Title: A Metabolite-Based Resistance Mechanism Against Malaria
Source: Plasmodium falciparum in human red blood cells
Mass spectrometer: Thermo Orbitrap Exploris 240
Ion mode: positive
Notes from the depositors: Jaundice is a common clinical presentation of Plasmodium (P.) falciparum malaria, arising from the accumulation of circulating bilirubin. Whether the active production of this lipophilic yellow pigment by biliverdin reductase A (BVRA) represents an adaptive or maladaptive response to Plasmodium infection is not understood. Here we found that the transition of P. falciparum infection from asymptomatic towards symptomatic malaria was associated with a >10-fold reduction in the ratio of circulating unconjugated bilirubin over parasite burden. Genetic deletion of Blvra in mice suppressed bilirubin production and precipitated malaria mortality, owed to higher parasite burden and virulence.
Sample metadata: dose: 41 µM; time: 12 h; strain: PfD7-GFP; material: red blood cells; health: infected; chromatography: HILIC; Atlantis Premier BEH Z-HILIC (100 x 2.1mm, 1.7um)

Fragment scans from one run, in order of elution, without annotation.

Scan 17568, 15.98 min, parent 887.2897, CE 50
409.4902 32
160.1749 29
129.1024 46
110.0714 100

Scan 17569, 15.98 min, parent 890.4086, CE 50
867.5073 25
866.5106 39
820.4896 54
795.4135 23
772.9350 25
768.4498 35
767.4377 100
750.4352 27
749.4370 31
708.3875 24
693.3782 19
656.8653 18
656.3668 22
655.3574 36
654.3563 98
637.3334 26
563.2885 18
553.3105 44
546.2607 22
538.2241 27
497.2132 19
467.1846 25

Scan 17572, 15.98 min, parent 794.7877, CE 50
722.6086 57
428.8382 50
399.1264 52
110.0711 100
99.9370 52

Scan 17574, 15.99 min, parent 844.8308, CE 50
842.2068 100
521.8289 68

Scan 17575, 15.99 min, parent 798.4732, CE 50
2469.2004 100
1541.6362 80

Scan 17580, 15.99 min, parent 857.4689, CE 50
511.8520 100

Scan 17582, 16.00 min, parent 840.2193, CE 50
831.1429 100
449.2490 79

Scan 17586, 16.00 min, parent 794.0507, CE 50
326.6279 74
240.7169 71
110.0717 91
105.9866 59
90.4974 73
84.0804 100

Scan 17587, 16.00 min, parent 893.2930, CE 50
893.2860 43
875.4213 46
767.4528 75
655.3665 35
654.3576 100
553.3228 34
526.5568 33
484.2874 36

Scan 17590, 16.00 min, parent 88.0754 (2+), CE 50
111.1176 8
88.0756 100
70.0651 53
59.2884 8
54.0858 8
43.0179 24
41.7200 8

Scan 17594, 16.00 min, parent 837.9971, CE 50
832.9319 44
522.4636 38
273.2389 42
133.0552 45
110.0712 100
101.0158 44

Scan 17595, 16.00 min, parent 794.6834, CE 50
110.0712 92
101.0132 75
96.8801 68
86.0967 100

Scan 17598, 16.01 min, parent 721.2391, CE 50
789.7123 35
721.2252 100

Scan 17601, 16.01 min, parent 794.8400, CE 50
648.2737 43
432.2030 50
113.9893 43
110.0717 100
86.0964 38

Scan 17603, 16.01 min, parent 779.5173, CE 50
565.5689 100
405.5386 97

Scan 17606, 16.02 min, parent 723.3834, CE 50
406.6994 100

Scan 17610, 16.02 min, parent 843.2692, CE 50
841.2857 56
767.4414 100
654.3668 96
400.1665 57

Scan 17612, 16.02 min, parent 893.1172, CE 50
873.4866 42
767.4482 100
749.4398 49
655.3638 37
654.3596 79
554.3087 47
496.2609 37
430.9357 39

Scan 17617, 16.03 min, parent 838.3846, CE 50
568.7267 52
419.1643 57
374.1310 66
286.6989 53
237.9042 45
143.9078 51
129.1019 70
120.0816 76
110.0712 100

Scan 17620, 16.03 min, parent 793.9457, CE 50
749.4213 51
615.3950 54
524.4332 47
386.6960 38
195.0132 44
110.0712 100

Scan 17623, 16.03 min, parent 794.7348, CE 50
494.7222 31
485.7047 30
110.4904 38
110.0714 100
102.8194 32
94.2638 31

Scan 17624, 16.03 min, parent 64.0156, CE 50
50.3873 86
42.2003 100

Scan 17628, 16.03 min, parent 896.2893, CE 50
889.7943 96
854.4334 100

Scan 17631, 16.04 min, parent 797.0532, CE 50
773.4311 29
772.9266 30
772.4213 33
768.4438 30
767.4407 100
753.4207 21
750.4330 31
749.4342 28
656.3660 29
655.3622 30
654.3551 87
637.3345 21
621.3517 20
612.3874 24
599.3194 19
553.3107 51
538.2222 23
524.2499 21
471.2512 19
467.1856 42
466.2776 31
400.1621 24

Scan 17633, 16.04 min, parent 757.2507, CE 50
755.0123 54
658.3536 53
654.3556 100
553.3123 64
466.2797 48
425.9866 47

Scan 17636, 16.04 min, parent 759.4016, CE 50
4101.9814 88
3704.1218 100
1291.4821 88
767.4448 82

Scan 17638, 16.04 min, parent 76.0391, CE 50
76.0389 100
60.0771 80
55.7654 97
50.7467 91

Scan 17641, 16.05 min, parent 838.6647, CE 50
478.5722 31
462.3376 30
206.2037 27
191.8811 28
129.1026 28
120.0805 52
110.0713 100
103.0541 34

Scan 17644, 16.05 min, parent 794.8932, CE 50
228.4161 51
144.1422 39
141.9470 38
127.5381 43
110.0714 100

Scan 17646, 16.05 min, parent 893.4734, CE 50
866.4935 52
772.9334 44
767.4427 64
655.3710 58
654.3487 100

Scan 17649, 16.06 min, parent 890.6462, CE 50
866.5136 44
842.4703 20
820.4855 24
813.4268 31
772.4260 31
768.4401 39
767.4395 89
749.4425 29
726.3896 23
693.3792 22
656.3668 28
655.3610 35
654.3567 100
637.3290 43
554.3056 22
553.3104 53
538.2278 22
524.2449 22
497.2132 25
467.1898 40
441.1902 20
400.1633 22

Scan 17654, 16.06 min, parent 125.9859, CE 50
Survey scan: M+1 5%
108.0447 100
84.9600 73
45.0582 46

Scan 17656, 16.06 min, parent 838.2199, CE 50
826.1036 95
798.9474 87
786.3649 77
749.0253 80
742.5303 100
653.9635 97
637.7651 89
617.3503 96
606.9081 85
558.6557 87
558.0690 86
528.9760 84
524.7333 88
520.8057 90
516.4377 74
501.3228 80
480.9776 84
455.4588 90
451.9584 79
448.3075 94

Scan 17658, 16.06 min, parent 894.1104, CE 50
891.8249 68
866.4841 66
767.4516 100
654.3441 44

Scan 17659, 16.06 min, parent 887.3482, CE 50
778.7122 96
696.9639 100

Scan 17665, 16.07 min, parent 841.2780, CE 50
831.4722 19
820.4805 38
813.4220 22
772.9244 35
772.4290 42
768.4433 35
767.4385 100
759.9140 25
749.4376 27
656.3650 23
655.3625 28
654.3557 83
637.3242 35
621.3439 26
607.3607 19
553.3094 53
538.2291 34
528.2405 22
524.2451 24
467.1886 34
441.1918 21
400.1652 20

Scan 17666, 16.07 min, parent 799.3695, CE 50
780.1919 46
654.3576 100

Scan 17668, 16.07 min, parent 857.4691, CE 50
790.4723 100
578.3214 99
406.1479 79

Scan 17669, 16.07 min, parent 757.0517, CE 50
654.3591 100
600.7977 35
590.2941 35
538.2259 44
467.1908 50

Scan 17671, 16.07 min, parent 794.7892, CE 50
442.4761 44
110.0715 100
105.0767 36
86.0964 41

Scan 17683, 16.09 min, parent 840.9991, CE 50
821.4738 16
820.4877 43
812.4337 16
807.4331 18
795.4256 22
772.4280 38
768.4343 35
767.4392 100
749.4363 32
656.3651 24
655.3631 19
654.3571 69
637.3307 29
554.2898 18
553.3070 50
538.2250 25
528.2411 18
524.2447 19
467.1892 30
445.2076 19
412.2165 22
400.1631 19

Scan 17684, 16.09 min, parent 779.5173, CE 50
498.7758 100

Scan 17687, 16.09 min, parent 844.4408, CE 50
767.4499 100

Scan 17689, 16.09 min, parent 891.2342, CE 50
866.5148 32
821.4877 30
820.4785 35
813.4271 26
791.4191 25
772.9284 40
772.4298 33
768.4545 42
767.4359 100
749.4426 36
714.3735 28
655.3642 37
654.3575 95
637.3350 51
593.3453 34
553.3080 42
546.2554 26
538.2300 30
536.2844 30
497.2161 29
441.1916 36
412.2165 27

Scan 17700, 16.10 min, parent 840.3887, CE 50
787.4436 100
654.3638 84
637.3392 99
607.2509 93
507.4400 79

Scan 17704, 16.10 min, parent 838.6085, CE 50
793.0549 31
564.4006 31
546.8088 31
160.0952 27
129.1020 65
120.0807 60
110.0711 100

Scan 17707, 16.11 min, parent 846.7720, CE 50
843.0927 100
822.2554 69
651.7639 86
544.9963 65

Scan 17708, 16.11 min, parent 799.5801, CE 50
736.0472 60
654.3533 100
553.3080 57
538.2332 52
436.9682 52

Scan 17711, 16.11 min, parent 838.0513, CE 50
664.1980 38
584.2288 34
403.4181 35
180.1924 38
129.1023 41
112.1229 35
110.0712 100

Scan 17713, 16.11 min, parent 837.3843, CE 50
355.3299 20
228.4327 36
132.4761 19
129.1017 28
119.2776 27
110.0713 100
87.6838 20

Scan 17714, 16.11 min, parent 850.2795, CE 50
645.2980 77
553.3037 100

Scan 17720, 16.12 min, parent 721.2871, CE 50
719.7278 100
507.1140 83

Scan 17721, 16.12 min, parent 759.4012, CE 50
5820.3281 73
3454.5840 61
2146.5105 59
759.2742 100
758.8539 66

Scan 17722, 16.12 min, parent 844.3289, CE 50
767.4407 100
537.6199 78

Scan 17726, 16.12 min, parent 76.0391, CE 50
76.0397 100
44.1855 52
41.0487 52

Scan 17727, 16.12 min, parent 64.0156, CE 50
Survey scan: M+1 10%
59.0459 85
57.8355 100
55.3159 91
55.2457 88
52.8789 87
52.6949 90
52.3526 88
51.0937 99
49.0420 92
47.3547 100
46.9553 81
45.8503 87
45.2844 89
44.5453 93
43.2937 95
43.0592 85
42.7363 90
42.3169 97
40.8980 90

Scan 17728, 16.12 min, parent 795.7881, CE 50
701.8473 36
667.6674 50
440.6724 43
396.0598 44
316.8756 43
193.9705 38
110.0714 100
86.0963 76
84.0809 92

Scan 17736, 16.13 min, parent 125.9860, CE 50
108.0447 100
84.9594 66
49.9938 44

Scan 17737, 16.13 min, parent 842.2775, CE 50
772.4177 67
768.4361 57
767.4558 87
752.6182 72
654.3560 100
446.6727 57

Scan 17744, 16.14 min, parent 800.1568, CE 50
652.5170 100
607.3141 92
560.8224 95
554.3093 98

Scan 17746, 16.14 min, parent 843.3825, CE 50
827.4832 54
767.4492 100
750.4291 54
654.3557 70
643.7876 51
553.3185 62

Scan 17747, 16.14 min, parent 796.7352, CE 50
794.4412 29
792.2674 32
787.4031 28
772.4237 58
768.4474 34
767.4463 89
749.4371 39
693.3884 36
664.6467 28
654.3598 100
603.8403 31
593.3301 23
554.3038 24
553.3083 44
524.2372 29
484.2842 23
467.1873 52
466.2807 25
417.2139 31
400.1682 25

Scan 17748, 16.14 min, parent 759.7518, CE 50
654.3563 100
549.8879 91
510.3739 74
